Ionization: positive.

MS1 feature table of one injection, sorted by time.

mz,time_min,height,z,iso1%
348.078,2.31,8.1e0,-,-
186.965,2.32,1.6e1,-,-
283.137,2.34,5.3e1,-,-
286.144,2.34,3.0e1,-,-
111.027,2.34,1.1e1,-,-
130.974,2.38,2.1e1,-,-
179.052,2.38,2.9e1,-,-
155.008,2.39,2.4e1,-,-
111.020,2.40,1.6e1,-,-
215.151,2.41,2.4e1,-,-
459.224,2.41,1.7e1,-,-
321.105,2.42,5.9e1,-,-
305.128,2.42,5.3e1,-,-
336.056,2.42,3.1e1,-,-
121.090,2.42,2.7e1,-,-
148.067,2.44,9.8e0,-,-
113.969,2.44,5.2e1,-,-
102.099,2.44,1.1e1,-,-
166.089,2.46,1.9e1,-,-
138.057,2.47,1.3e1,-,-
452.181,2.49,5.3e1,-,-
158.970,2.49,3.7e1,-,-
443.163,2.49,1.7e1,-,-
338.101,2.49,2.6e1,-,-
185.984,2.51,1.6e1,-,-
103.058,2.55,4.7e1,-,-
149.068,2.55,3.6e1,-,-
398.153,2.57,2.2e1,-,-
186.958,2.58,1.3e1,-,-
201.009,2.58,8.7e0,-,-
130.971,2.59,1.8e1,-,-
338.110,2.60,5.8e1,-,-
332.187,2.61,1.8e1,-,-
370.012,2.64,4.0e1,-,-
155.036,2.64,3.5e1,-,-
390.202,2.64,1.4e1,-,-
200.151,2.64,1.3e1,-,-
318.202,2.65,2.5e1,-,-
261.050,2.66,4.5e1,-,-
137.027,2.66,1.3e1,-,-
